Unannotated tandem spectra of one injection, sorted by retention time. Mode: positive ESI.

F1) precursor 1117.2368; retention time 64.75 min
1010.0729: 100%, 994.0932: 29%, 1008.9616: 13%, 993.2809: 5%, 1099.5208: 5%, 906.0828: 5%, 979.9821: 5%, 1082.3767: 4%, 1084.2167: 4%, 1029.0430: 4%, 1100.3951: 4%, 955.1169: 4%, 1068.1648: 4%, 895.1176: 3%

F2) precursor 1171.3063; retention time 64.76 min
1155.2819: 100%, 1154.1157: 63%, 1111.9062: 34%, 1087.8260: 33%, 1124.7045: 31%, 908.6597: 22%, 568.3940: 21%, 926.6400: 21%, 668.4980: 20%, 1141.7201: 19%, 732.4288: 18%, 710.6835: 15%, 917.7134: 15%, 837.6320: 14%

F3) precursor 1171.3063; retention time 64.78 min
1086.9353: 100%, 1111.0267: 90%, 1153.1036: 90%, 1154.0911: 47%, 1112.0054: 41%, 892.7813: 41%, 917.9003: 38%, 1128.3993: 38%, 1127.0226: 27%, 808.6927: 23%, 451.2164: 23%, 1116.5251: 22%, 1095.2065: 21%, 1113.1136: 20%

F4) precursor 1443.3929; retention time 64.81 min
1409.4202: 100%, 1408.6357: 98%, 429.1493: 53%, 355.1313: 39%, 356.0546: 24%, 503.1512: 23%, 504.1213: 17%, 371.3016: 17%, 505.1369: 14%, 357.0333: 12%, 431.0588: 12%, 341.0169: 10%, 414.9632: 10%, 430.1245: 10%

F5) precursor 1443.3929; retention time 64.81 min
1408.1293: 100%, 355.0504: 41%, 429.1655: 37%, 503.0762: 24%, 504.2196: 19%, 1406.9222: 15%, 430.1179: 14%, 341.0354: 11%, 371.1554: 6%, 446.2744: 5%, 1392.1195: 5%, 445.2321: 5%, 356.1690: 4%, 325.1442: 4%

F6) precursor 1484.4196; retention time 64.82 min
587.4025: 100%, 1376.5106: 77%, 867.5575: 77%, 893.6185: 66%, 1467.4785: 64%, 939.5299: 48%, 868.4730: 36%

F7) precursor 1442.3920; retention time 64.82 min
1407.3246: 100%, 429.0757: 91%, 355.0768: 67%, 1406.6373: 66%, 503.1340: 59%, 340.9898: 30%, 1405.5526: 12%, 371.0732: 10%, 325.0091: 10%, 445.2209: 9%, 577.2129: 9%, 1391.1952: 8%, 415.0893: 7%, 369.2084: 5%

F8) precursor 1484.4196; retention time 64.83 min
1160.6074: 100%, 924.8499: 82%, 897.5575: 72%, 1158.2305: 68%, 823.5709: 64%, 967.7621: 61%, 521.1060: 60%, 1395.6143: 56%, 900.6744: 55%, 893.6158: 43%, 1427.9581: 24%, 1394.7148: 18%, 877.6353: 15%

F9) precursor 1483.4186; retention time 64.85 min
1465.6359: 100%, 896.1991: 75%, 1394.9624: 54%, 878.4736: 45%, 883.7145: 43%, 1351.2495: 42%, 390.1442: 32%, 850.5844: 30%, 881.8524: 30%, 897.6937: 26%, 1393.3400: 25%, 891.4575: 22%, 921.7480: 13%

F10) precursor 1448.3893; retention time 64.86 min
274.9669: 100%, 565.7886: 92%, 497.6741: 91%, 937.7830: 91%, 1056.6653: 87%, 572.2236: 84%, 216.2698: 83%, 955.1325: 83%, 329.9301: 78%, 1018.9467: 76%, 268.2820: 73%

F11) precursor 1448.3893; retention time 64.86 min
1413.1959: 100%, 431.1606: 25%, 505.1547: 23%, 355.0555: 21%, 1412.0198: 20%, 356.1775: 14%, 357.1348: 12%, 430.1534: 12%, 1397.2103: 11%, 429.0978: 10%, 371.1458: 9%, 506.2609: 8%, 432.1224: 8%

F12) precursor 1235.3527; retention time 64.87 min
1187.3584: 100%, 1201.2717: 60%, 1186.6571: 32%, 355.0836: 32%, 429.1663: 31%, 503.1410: 20%, 430.1175: 18%, 356.0517: 15%, 431.1167: 14%, 1176.9625: 14%, 836.9243: 13%, 281.1253: 12%, 1219.3368: 11%, 653.1157: 9%

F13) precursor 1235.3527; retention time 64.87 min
1186.1460: 100%, 355.1027: 23%, 429.1642: 19%, 503.1451: 18%, 356.1145: 18%, 1200.3207: 18%, 1185.1345: 13%, 430.0971: 12%, 504.1122: 9%, 341.1197: 9%, 372.1911: 6%, 881.6293: 5%, 280.8996: 5%, 860.7734: 5%

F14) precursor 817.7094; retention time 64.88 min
184.0402: 100%, 676.7470: 13%, 799.7938: 10%, 184.8730: 3%, 693.7362: 2%

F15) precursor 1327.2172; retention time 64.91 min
1206.3015: 100%, 1189.9756: 77%, 1222.2803: 71%, 1278.2106: 48%, 1294.1910: 39%, 1205.3406: 32%, 1221.6063: 28%, 1204.1333: 25%, 1116.1270: 17%, 1293.2531: 16%, 1220.4218: 16%, 1101.6218: 12%, 1102.3002: 10%, 1192.0889: 8%

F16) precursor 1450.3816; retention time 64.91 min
1434.3375: 100%, 1435.3286: 89%, 249.2814: 76%, 603.6651: 73%, 995.1188: 71%, 1115.8066: 67%, 712.1206: 66%, 447.1850: 66%, 213.7707: 65%, 825.6248: 63%, 283.9749: 62%, 458.4445: 61%, 821.3671: 59%, 107.0113: 58%

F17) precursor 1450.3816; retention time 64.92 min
1415.4025: 100%

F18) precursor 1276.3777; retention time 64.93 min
1189.2419: 100%, 1188.6030: 54%, 1101.1294: 34%, 1115.1642: 33%, 1187.1333: 13%, 1259.2703: 8%, 1027.1244: 7%, 1114.2865: 6%, 1100.1586: 6%, 1173.1482: 5%, 1217.2059: 5%, 1218.1765: 5%, 967.1141: 5%, 1026.4064: 5%

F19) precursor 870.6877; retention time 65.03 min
183.9920: 100%, 811.7497: 9%, 810.6559: 6%, 852.9413: 6%, 769.5979: 5%, 685.7303: 5%, 812.7985: 4%, 827.7774: 3%, 606.5911: 3%, 853.8660: 2%, 852.0936: 2%

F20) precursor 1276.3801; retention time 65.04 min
1188.2103: 100%, 1114.1855: 18%, 1187.1198: 18%, 1100.1307: 18%, 1259.1497: 10%, 1113.4667: 8%, 1099.1642: 8%, 1258.0364: 8%, 1216.1615: 7%, 1188.9729: 6%, 1241.2384: 5%, 1026.2410: 5%, 1040.1582: 4%, 1233.3180: 4%

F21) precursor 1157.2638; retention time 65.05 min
1140.2352: 100%, 1071.0100: 78%, 1054.1398: 71%, 1098.0919: 63%, 1141.1260: 47%, 551.4988: 34%, 498.4160: 29%, 1070.1635: 28%, 973.5421: 28%, 601.8789: 28%, 1073.8000: 27%, 538.6976: 23%, 1142.3649: 22%, 1149.5481: 22%

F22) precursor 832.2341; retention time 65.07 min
355.0686: 100%, 281.0502: 53%, 221.0838: 50%, 341.0168: 29%, 415.0354: 24%, 149.0444: 24%, 299.0605: 23%, 285.0088: 13%, 147.0652: 13%, 225.0422: 13%, 266.9984: 13%, 400.9830: 13%, 359.0273: 13%, 184.0727: 12%

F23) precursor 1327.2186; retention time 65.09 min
1277.1669: 100%, 1293.1715: 48%, 1220.8569: 41%, 1189.2061: 23%, 1205.2035: 19%, 1203.2224: 17%, 1115.0956: 13%, 1310.2024: 12%, 1204.1074: 11%, 1188.2566: 10%, 1278.0833: 9%, 1292.2423: 8%, 1311.0410: 8%, 1101.1149: 6%

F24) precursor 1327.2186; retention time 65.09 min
1276.2979: 100%, 1292.1310: 75%, 1188.1505: 60%, 1220.1614: 56%, 1275.4834: 34%, 1204.2032: 33%, 1203.2869: 24%, 1290.8264: 21%, 1100.1414: 20%, 1310.2336: 18%, 1202.2716: 16%, 1114.1757: 13%, 1291.4841: 12%, 1025.8866: 8%

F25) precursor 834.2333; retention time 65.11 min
221.0838: 100%, 281.0503: 96%, 149.0444: 78%, 355.0688: 65%, 357.0666: 47%, 285.0088: 47%, 147.0653: 46%, 266.9984: 45%, 299.0607: 43%, 283.0475: 42%, 282.0509: 40%, 341.0167: 39%, 356.0695: 37%, 225.0423: 34%

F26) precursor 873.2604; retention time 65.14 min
813.6545: 100%, 854.7191: 77%, 687.4929: 67%, 855.5808: 66%, 814.7443: 54%, 599.6622: 51%, 856.5786: 49%, 183.9909: 42%, 185.0732: 40%, 688.8405: 34%, 492.4189: 31%, 775.5258: 26%, 581.6084: 25%, 836.6891: 23%

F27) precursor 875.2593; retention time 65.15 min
815.7273: 100%, 816.7193: 64%, 601.6499: 33%, 689.9014: 28%, 690.7363: 24%, 831.7343: 18%, 733.7756: 11%, 734.8253: 10%, 858.0107: 9%, 857.2764: 7%, 692.8074: 7%, 557.8364: 6%, 818.0320: 5%, 691.7932: 5%

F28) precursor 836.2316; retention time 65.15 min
357.0665: 100%, 355.0684: 56%, 221.0836: 56%, 356.0694: 51%, 281.0500: 44%, 283.0471: 40%, 149.0444: 39%, 358.0668: 37%, 223.0799: 31%, 343.0142: 26%, 282.0509: 25%, 359.0630: 25%, 147.0650: 23%, 222.0842: 22%

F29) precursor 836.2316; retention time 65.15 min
357.0970: 100%, 356.1038: 53%, 355.1184: 51%, 358.0872: 39%, 359.0836: 28%, 283.0327: 21%, 281.0433: 18%, 431.1228: 14%, 505.2077: 14%, 282.0370: 13%, 507.1926: 10%, 268.9949: 9%, 506.1403: 8%, 433.1397: 7%

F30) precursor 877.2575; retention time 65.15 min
184.0725: 100%, 817.6063: 20%, 146.9812: 18%, 818.6075: 10%, 693.6154: 9%, 671.6323: 8%, 164.0073: 4%, 788.8922: 3%, 735.6212: 3%, 775.3810: 3%, 660.0806: 3%, 267.2781: 3%, 694.6151: 3%, 636.9767: 3%

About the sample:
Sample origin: Homo sapiens
Instrument: LTQ Orbitrap Velos
Run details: treatment: MERS-CoV expressing RFP infection; time: 0 hours; material: Calu-3 2B4 cells; method: lipidomics, positive mode
Data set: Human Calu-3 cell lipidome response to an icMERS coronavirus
